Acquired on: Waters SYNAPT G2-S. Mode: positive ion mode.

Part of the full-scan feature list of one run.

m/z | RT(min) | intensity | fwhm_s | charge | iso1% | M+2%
1039.625 | 5.98 | 7.0e4 | 8 | - | - | -
1100.194 | 5.98 | 6.5e4 | 4 | - | - | -
1100.429 | 5.98 | 6.4e4 | 10 | - | - | -
984.912 | 5.98 | 6.4e4 | 8 | 1 | 57 | -
985.288 | 5.98 | 6.3e4 | 4 | - | - | -
984.857 | 5.98 | 6.3e4 | 8 | 1 | 72 | -
1098.143 | 5.98 | 6.2e4 | 4 | - | - | -
1040.905 | 5.98 | 5.6e4 | 4 | - | - | -
935.562 | 5.98 | 5.5e4 | 7 | - | - | -
936.217 | 5.98 | 5.4e4 | 9 | - | - | -
935.668 | 5.98 | 5.3e4 | 8 | 2 | 87 | -
1102.073 | 5.98 | 5.3e4 | 4 | - | - | -
1097.425 | 5.98 | 5.3e4 | 4 | - | - | -
1101.021 | 5.98 | 5.1e4 | 8 | - | - | -
1039.853 | 5.98 | 5.0e4 | 8 | 1 | 48 | -
986.019 | 5.98 | 4.6e4 | 7 | - | - | -
1172.024 | 5.98 | 4.4e4 | 4 | - | - | -
1169.703 | 5.98 | 4.2e4 | 8 | - | - | -
1171.764 | 5.98 | 4.2e4 | 4 | - | - | -
1100.135 | 5.98 | 4.0e4 | 9 | - | - | -
1171.451 | 5.98 | 3.9e4 | 4 | 2 | 93 | -
935.615 | 5.98 | 3.9e4 | 8 | 1 | 57 | -
891.592 | 5.98 | 3.8e4 | 4 | - | - | -
1166.888 | 5.98 | 3.7e4 | 6 | - | - | -
935.865 | 5.98 | 3.5e4 | 4 | 1 | 19 | -
891.779 | 5.98 | 3.5e4 | 8 | - | - | -
1167.322 | 5.98 | 3.4e4 | 7 | - | - | -
1103.375 | 5.98 | 3.4e4 | 4 | - | - | -
1037.232 | 5.98 | 3.4e4 | 4 | 1 | 79 | -
1171.831 | 5.98 | 3.3e4 | 4 | - | - | -
891.106 | 5.98 | 3.2e4 | 4 | - | - | -
1098.950 | 5.98 | 3.2e4 | 8 | - | - | -
1107.378 | 5.98 | 3.1e4 | 6 | - | - | -
1110.848 | 5.98 | 3.1e4 | 7 | - | - | -
1036.407 | 5.98 | 3.1e4 | 4 | - | - | -
891.063 | 5.98 | 2.9e4 | 4 | - | - | -
985.174 | 5.98 | 2.8e4 | 9 | 1 | 41 | -
1109.378 | 5.98 | 2.8e4 | 7 | - | - | -
1038.414 | 5.98 | 2.8e4 | 7 | - | - | -
1177.390 | 5.98 | 2.8e4 | 7 | - | - | -
1099.251 | 5.98 | 2.7e4 | 7 | - | - | -
1098.850 | 5.98 | 2.6e4 | 7 | - | - | -
1102.714 | 5.98 | 2.6e4 | 4 | - | - | -
1099.014 | 5.98 | 2.6e4 | 5 | - | - | -
1111.144 | 5.98 | 2.4e4 | 4 | - | - | -
1112.313 | 5.98 | 2.3e4 | 9 | - | - | -
1048.407 | 5.98 | 2.3e4 | 8 | - | - | -
1099.544 | 5.98 | 2.2e4 | 9 | - | - | -
1168.453 | 5.98 | 2.2e4 | 8 | - | - | -
1167.772 | 5.98 | 2.2e4 | 6 | - | - | -
1106.489 | 5.98 | 2.2e4 | 9 | 1 | 33 | -
1103.133 | 5.98 | 2.1e4 | 4 | - | - | -
1038.462 | 5.98 | 2.1e4 | 5 | - | - | -
1104.016 | 5.98 | 2.1e4 | 10 | - | - | -
1037.568 | 5.98 | 2.0e4 | 5 | 1 | 45 | -
1178.272 | 5.98 | 2.0e4 | 8 | - | - | -
1171.895 | 5.98 | 2.0e4 | 7 | - | - | -
1037.356 | 5.98 | 2.0e4 | 12 | - | - | -
1108.960 | 5.98 | 2.0e4 | 5 | - | - | -
1049.186 | 5.98 | 1.9e4 | 5 | - | - | -
1180.523 | 5.98 | 1.9e4 | 8 | - | - | -
1047.691 | 5.98 | 1.9e4 | 10 | - | - | -
1110.908 | 5.98 | 1.9e4 | 5 | - | - | -
1171.638 | 5.98 | 1.9e4 | 6 | - | - | -
1170.643 | 6.05 | 8.3e4 | 4 | - | - | -
1039.744 | 6.05 | 7.0e4 | 5 | - | - | -
1102.022 | 6.05 | 6.7e4 | 5 | - | - | -
1098.020 | 6.05 | 4.9e4 | 4 | - | - | -
1168.884 | 6.05 | 4.3e4 | 5 | - | - | -
1100.902 | 6.05 | 4.1e4 | 12 | - | - | -
986.068 | 6.05 | 3.7e4 | 4 | - | - | -
1166.774 | 6.05 | 3.3e4 | 5 | - | - | -
1036.384 | 6.05 | 2.9e4 | 5 | - | - | -
935.509 | 6.05 | 2.8e4 | 4 | - | - | -
1040.958 | 6.05 | 2.7e4 | 5 | - | - | -
933.269 | 6.05 | 2.7e4 | 4 | - | - | -
1099.714 | 6.05 | 2.6e4 | 5 | - | - | -
986.223 | 6.05 | 2.5e4 | 6 | - | - | -
1111.193 | 6.05 | 2.4e4 | 7 | - | - | -
1109.191 | 6.05 | 2.1e4 | 5 | - | - | -
1102.431 | 6.05 | 2.0e4 | 5 | - | - | -
1047.637 | 6.05 | 1.7e4 | 6 | - | - | -
1050.750 | 6.05 | 1.7e4 | 7 | - | - | -
1038.689 | 6.05 | 1.5e4 | 13 | - | - | -
1171.334 | 6.05 | 1.3e4 | 12 | - | - | -
1172.069 | 6.05 | 1.3e4 | 4 | - | - | -
1108.193 | 6.05 | 1.2e4 | 14 | - | - | -
1181.895 | 6.05 | 1.1e4 | 5 | - | - | -
1102.662 | 6.05 | 1.1e4 | 7 | - | - | -
1170.521 | 6.07 | 1.0e5 | 13 | - | - | -
936.718 | 6.07 | 5.5e4 | 5 | - | - | -
984.649 | 6.07 | 4.6e4 | 5 | - | - | -
1040.905 | 6.07 | 4.4e4 | 5 | - | - | -
982.177 | 6.07 | 4.0e4 | 5 | - | - | -
1170.832 | 6.07 | 3.7e4 | 12 | - | - | -
935.720 | 6.07 | 3.7e4 | 5 | - | - | -
1171.575 | 6.07 | 3.6e4 | 5 | - | - | -
935.971 | 6.07 | 3.5e4 | 5 | - | - | -
935.914 | 6.07 | 3.2e4 | 7 | - | - | -
1102.128 | 6.07 | 2.9e4 | 5 | - | - | -
985.054 | 6.07 | 2.5e4 | 5 | - | - | -
1176.522 | 6.07 | 2.4e4 | 7 | - | - | -
1173.519 | 6.07 | 2.4e4 | 7 | - | - | -
1112.371 | 6.07 | 2.2e4 | 9 | - | - | -
1041.014 | 6.07 | 2.2e4 | 4 | - | - | -
1181.334 | 6.07 | 2.0e4 | 6 | - | - | -
1108.075 | 6.07 | 2.0e4 | 8 | - | - | -
984.479 | 6.07 | 2.0e4 | 7 | - | - | -
933.465 | 6.07 | 1.8e4 | 4 | - | - | -
1041.078 | 6.07 | 1.8e4 | 3 | - | - | -
1180.647 | 6.07 | 1.7e4 | 10 | - | - | -
1177.273 | 6.07 | 1.7e4 | 7 | - | - | -
1171.389 | 6.07 | 1.7e4 | 14 | - | - | -
1049.244 | 6.07 | 1.6e4 | 5 | - | - | -
1041.124 | 6.07 | 1.5e4 | 4 | - | - | -
1181.844 | 6.07 | 1.4e4 | 7 | - | - | -
1099.302 | 6.07 | 1.4e4 | 6 | - | - | -
1106.308 | 6.07 | 1.3e4 | 7 | - | - | -
1181.588 | 6.07 | 1.3e4 | 5 | - | - | -
1046.575 | 6.07 | 1.2e4 | 7 | - | - | -
1171.203 | 6.07 | 1.1e4 | 11 | - | - | -
1047.468 | 6.07 | 9.6e3 | 5 | - | - | -
1097.669 | 6.15 | 3.0e4 | 6 | - | - | -
1097.484 | 6.15 | 2.1e4 | 8 | - | - | -
1166.079 | 6.15 | 1.7e4 | 6 | - | - | -
1112.195 | 6.15 | 1.6e4 | 9 | - | - | -
1107.068 | 6.15 | 1.6e4 | 9 | - | - | -
1109.552 | 6.15 | 1.5e4 | 12 | - | - | -
1103.190 | 6.15 | 1.3e4 | 8 | - | - | -
1181.522 | 6.15 | 9.8e3 | 11 | - | - | -
1178.835 | 6.15 | 8.7e3 | 9 | - | - | -
1106.423 | 6.15 | 7.8e3 | 8 | - | - | -
1170.518 | 6.17 | 5.7e4 | 4 | - | - | -
1166.016 | 6.17 | 2.4e4 | 6 | - | - | -
1097.546 | 6.17 | 2.2e4 | 4 | - | - | -
1165.966 | 6.17 | 2.0e4 | 5 | - | - | -
1109.657 | 6.17 | 1.5e4 | 6 | - | - | -
1177.340 | 6.17 | 1.4e4 | 7 | - | - | -
1182.079 | 6.17 | 1.3e4 | 5 | - | - | -
1176.403 | 6.17 | 1.2e4 | 7 | - | - | -
1166.442 | 6.17 | 8.5e3 | 10 | - | - | -
1112.317 | 6.19 | 1.8e4 | 9 | - | - | -
1100.678 | 6.22 | 4.9e4 | 10 | - | - | -
1097.426 | 6.22 | 2.0e4 | 10 | - | - | -
1112.142 | 6.22 | 1.8e4 | 9 | - | - | -
1112.079 | 6.22 | 1.3e4 | 9 | - | - | -
1100.204 | 6.22 | 1.2e4 | 8 | - | - | -
1102.483 | 6.22 | 1.1e4 | 8 | - | - | -
1050.571 | 6.23 | 4.5e4 | 6 | - | - | -
984.642 | 6.23 | 3.1e4 | 6 | - | - | -
1181.773 | 6.23 | 2.9e4 | 10 | - | - | -
1039.299 | 6.23 | 2.6e4 | 3 | - | - | -
1181.582 | 6.23 | 2.2e4 | 7 | - | - | -
985.486 | 6.23 | 2.2e4 | 6 | - | - | -
1050.514 | 6.23 | 2.0e4 | 6 | - | - | -
1050.744 | 6.23 | 1.9e4 | 6 | - | - | -
1169.640 | 6.23 | 1.9e4 | 5 | - | - | -
1036.793 | 6.23 | 1.9e4 | 9 | - | - | -
1039.957 | 6.23 | 1.6e4 | 9 | - | - | -
1169.013 | 6.23 | 1.5e4 | 7 | - | - | -
1037.009 | 6.23 | 1.4e4 | 6 | - | - | -
1112.613 | 6.23 | 1.4e4 | 6 | - | - | -
995.278 | 6.23 | 1.4e4 | 7 | - | - | -
1181.711 | 6.23 | 1.3e4 | 9 | - | - | -
1166.288 | 6.23 | 1.3e4 | 9 | - | - | -
1181.461 | 6.23 | 1.3e4 | 6 | - | - | -
1112.444 | 6.23 | 1.2e4 | 11 | - | - | -
1171.013 | 6.23 | 1.0e4 | 6 | - | - | -
1097.652 | 6.23 | 8.1e3 | 6 | - | - | -
1112.373 | 6.25 | 4.1e4 | 9 | - | - | -
1036.730 | 6.25 | 2.7e4 | 3 | - | - | -
1098.191 | 6.25 | 2.6e4 | 5 | - | - | -
1050.465 | 6.25 | 2.5e4 | 6 | - | - | -
1181.899 | 6.25 | 2.5e4 | 6 | - | - | -
1050.348 | 6.25 | 2.4e4 | 6 | - | - | -
1040.126 | 6.25 | 2.2e4 | 3 | - | - | -
1040.740 | 6.25 | 2.2e4 | 7 | - | - | -
936.715 | 6.25 | 2.0e4 | 9 | - | - | -
985.117 | 6.25 | 1.9e4 | 9 | - | - | -
1181.837 | 6.25 | 1.9e4 | 7 | - | - | -
985.377 | 6.25 | 1.8e4 | 10 | - | - | -
1112.500 | 6.25 | 1.7e4 | 9 | - | - | -
1036.627 | 6.25 | 1.6e4 | 6 | - | - | -
995.173 | 6.25 | 1.6e4 | 4 | - | - | -
1112.432 | 6.25 | 1.5e4 | 9 | - | - | -
1112.676 | 6.25 | 1.3e4 | 6 | - | - | -
985.601 | 6.25 | 8.8e3 | 7 | - | - | -
995.440 | 6.27 | 4.1e4 | 5 | - | - | -
1181.967 | 6.27 | 4.1e4 | 4 | - | - | -
1181.654 | 6.27 | 3.1e4 | 5 | - | - | -
985.751 | 6.27 | 2.5e4 | 5 | - | - | -
995.232 | 6.27 | 2.4e4 | 7 | - | - | -
1181.270 | 6.27 | 1.1e4 | 8 | - | - | -
995.495 | 6.27 | 8.6e3 | 7 | - | - | -
218.154 | 6.30 | 2.5e4 | 5 | - | - | -
1050.359 | 6.32 | 2.0e4 | 7 | - | - | -
1050.636 | 6.35 | 2.3e4 | 5 | - | - | -
1040.566 | 6.35 | 1.8e4 | 5 | - | - | -
1040.285 | 6.35 | 1.2e4 | 4 | - | - | -
1050.410 | 6.35 | 9.5e3 | 6 | 2 | 74 | -
1050.689 | 6.35 | 8.2e3 | 16 | - | - | -
1050.859 | 6.35 | 8.0e3 | 8 | - | - | -
1040.346 | 6.35 | 7.7e3 | 4 | - | - | -
995.385 | 6.37 | 1.3e4 | 6 | - | - | -
995.228 | 6.37 | 1.0e4 | 4 | - | - | -
1039.799 | 6.48 | 1.5e4 | 7 | - | - | -
1050.513 | 6.48 | 1.5e4 | 9 | - | - | -
1039.504 | 6.48 | 1.2e4 | 8 | - | - | -
353.230 | 6.48 | 9.8e3 | 4 | - | - | -
1050.583 | 6.48 | 9.3e3 | 5 | - | - | -
151.112 | 6.75 | 1.3e4 | 5 | - | - | -
346.169 | 6.77 | 1.7e4 | 5 | 1 | 17 | -
382.259 | 6.79 | 1.9e4 | 3 | - | - | -
944.530 | 6.84 | 2.4e4 | 4 | - | - | -
240.232 | 6.99 | 1.2e4 | 5 | - | - | -
376.260 | 7.21 | 7.9e3 | 4 | - | - | -
230.248 | 7.34 | 1.9e4 | 4 | 1 | 16 | -
812.443 | 7.50 | 1.2e4 | 7 | 1 | 42 | 10
337.105 | 7.56 | 1.8e4 | 5 | - | - | -
354.286 | 7.64 | 1.9e4 | 4 | - | - | -
304.300 | 7.84 | 3.5e4 | 5 | - | - | -
258.280 | 7.86 | 1.5e4 | 4 | 1 | 16 | -
520.341 | 7.86 | 1.1e4 | 3 | - | - | -
478.294 | 7.93 | 1.4e4 | 3 | - | - | -
520.340 | 7.95 | 1.8e5 | 3 | 1 | 24 | 4
542.322 | 7.95 | 9.8e3 | 3 | - | - | -
365.136 | 8.11 | 1.9e4 | 7 | 1 | 20 | -
332.332 | 8.16 | 8.3e4 | 4 | 1 | 22 | 3
399.251 | 8.18 | 2.1e4 | 3 | - | - | -
421.233 | 8.18 | 1.4e4 | 3 | - | - | -
496.340 | 8.20 | 1.3e5 | 4 | - | - | -
335.126 | 8.20 | 3.3e4 | 4 | - | - | -
351.100 | 8.20 | 1.2e4 | 3 | 1 | 17 | 9
473.309 | 8.20 | 1.0e4 | 4 | 1 | 25 | 5
489.210 | 8.20 | 1.0e4 | 4 | - | - | -
517.335 | 8.22 | 1.2e4 | 4 | 1 | 30 | 6
600.432 | 8.22 | 9.8e3 | 10 | 1 | 34 | 7
644.458 | 8.22 | 9.2e3 | 9 | 1 | 33 | 10
495.352 | 8.22 | 7.8e3 | 4 | - | - | -
556.406 | 8.23 | 9.3e3 | 9 | 1 | 31 | 7
301.141 | 8.27 | 9.2e3 | 4 | 1 | 17 | -
332.332 | 8.30 | 3.7e5 | 4 | 1 | 21 | 2
522.356 | 8.32 | 2.5e4 | 5 | 1 | 26 | 4
402.358 | 8.32 | 1.4e4 | 5 | 1 | 22 | 5
482.361 | 8.36 | 2.1e4 | 4 | 1 | 25 | -
284.332 | 8.40 | 3.9e4 | 4 | 1 | 19 | -
326.379 | 8.48 | 1.8e4 | 4 | 1 | 21 | -
360.363 | 8.59 | 1.9e4 | 5 | 1 | 24 | -
360.363 | 8.74 | 7.7e4 | 4 | 1 | 21 | 2
556.443 | 8.75 | 9.1e3 | 3 | 1 | 28 | -
512.416 | 8.77 | 1.5e4 | 4 | 1 | 26 | -
363.311 | 8.79 | 2.0e4 | 3 | 1 | 22 | -
430.390 | 8.79 | 1.7e4 | 4 | 1 | 30 | -
407.337 | 8.79 | 1.4e4 | 4 | 1 | 21 | -
468.390 | 8.79 | 1.0e4 | 3 | - | - | -
297.240 | 8.79 | 8.8e3 | 4 | 1 | 16 | -
269.100 | 8.86 | 2.7e4 | 5 | - | - | -
312.363 | 8.87 | 7.9e3 | 5 | 1 | 23 | -
482.406 | 9.06 | 8.2e3 | 4 | 1 | 29 | -
792.591 | 9.12 | 5.0e4 | 5 | 1 | 46 | 11
814.574 | 9.12 | 1.3e4 | 5 | 1 | 50 | 24
388.394 | 9.17 | 9.7e3 | 6 | 1 | 31 | -
584.474 | 9.29 | 8.7e3 | 4 | 1 | 33 | -
770.563 | 9.29 | 8.3e3 | 7 | 1 | 41 | 10
726.537 | 9.31 | 1.0e4 | 7 | 1 | 39 | 12
540.448 | 9.31 | 8.2e3 | 4 | 1 | 34 | -
682.511 | 9.32 | 1.0e4 | 8 | 1 | 40 | 12
391.343 | 9.32 | 9.7e3 | 5 | - | - | -
638.485 | 9.32 | 8.0e3 | 8 | 1 | 40 | 10
645.467 | 9.63 | 9.7e3 | 5 | 2 | 56 | -
623.453 | 9.65 | 1.1e4 | 4 | - | - | -
601.440 | 9.66 | 1.3e4 | 5 | - | - | -
579.427 | 9.68 | 1.2e4 | 4 | - | - | -
535.400 | 9.71 | 1.1e4 | 4 | - | - | -
513.387 | 9.73 | 8.6e3 | 5 | - | - | -
429.240 | 9.95 | 4.5e4 | 5 | 1 | 24 | -
413.267 | 9.95 | 3.8e4 | 5 | 1 | 22 | 3
393.298 | 9.98 | 8.9e3 | 6 | - | - | -
681.494 | 10.30 | 8.7e3 | 4 | 2 | 73 | -
659.481 | 10.31 | 1.1e4 | 4 | 2 | 74 | -
637.468 | 10.33 | 1.2e4 | 4 | 2 | 69 | -
615.455 | 10.35 | 1.3e4 | 4 | 2 | 68 | -
457.272 | 10.35 | 1.2e4 | 16 | 1 | 25 | 12
441.298 | 10.35 | 1.1e4 | 16 | 1 | 26 | 4
593.442 | 10.38 | 1.2e4 | 4 | 2 | 67 | -
571.429 | 10.40 | 1.3e4 | 4 | 2 | 58 | -
549.415 | 10.42 | 1.3e4 | 4 | 2 | 54 | -
527.403 | 10.43 | 9.2e3 | 4 | 2 | 46 | -
826.625 | 10.63 | 1.1e4 | 9 | 1 | 41 | 14
509.324 | 10.65 | 5.9e4 | 4 | 1 | 26 | 10
493.350 | 10.65 | 2.4e4 | 5 | 1 | 28 | 6
327.253 | 10.65 | 2.3e4 | 3 | 1 | 19 | -
488.395 | 10.65 | 1.4e4 | 3 | 1 | 25 | -
782.599 | 10.70 | 1.2e4 | 9 | 1 | 42 | 14
738.572 | 10.74 | 8.7e3 | 11 | 1 | 47 | 12
593.418 | 11.07 | 9.5e3 | 8 | 1 | 36 | 15
663.454 | 11.15 | 2.5e4 | 7 | 1 | 44 | 10
701.410 | 11.17 | 1.3e4 | 7 | 1 | 47 | 16
685.436 | 11.17 | 1.0e4 | 7 | 1 | 43 | 12
550.629 | 11.21 | 4.1e4 | 22 | 1 | 40 | 9
522.597 | 11.46 | 8.5e3 | 14 | 1 | 39 | 8
537.356 | 11.56 | 1.5e5 | 5 | 1 | 27 | 10
516.426 | 11.56 | 5.5e4 | 5 | 1 | 29 | 6
521.382 | 11.56 | 5.3e4 | 5 | 1 | 28 | 5
355.285 | 11.56 | 4.1e4 | 5 | 1 | 20 | -
327.253 | 11.56 | 1.7e4 | 5 | 1 | 18 | -
1019.774 | 11.56 | 8.9e3 | 5 | 1 | 60 | -
355.285 | 12.85 | 1.4e4 | 7 | 1 | 19 | -
565.387 | 12.87 | 6.9e4 | 7 | 1 | 28 | 11
544.457 | 12.87 | 2.6e4 | 5 | 1 | 32 | 7
549.413 | 12.87 | 2.5e4 | 7 | 1 | 30 | 7
246.863 | 13.10 | 7.6e4 | 3 | 1 | 6 | 16
141.959 | 13.10 | 1.5e4 | 5 | 1 | 6 | 5
318.793 | 13.10 | 1.1e4 | 3 | - | - | -
376.820 | 13.10 | 8.1e3 | 3 | - | - | -
230.890 | 13.12 | 3.2e4 | 4 | - | - | -
113.964 | 13.12 | 1.2e4 | 9 | - | - | -
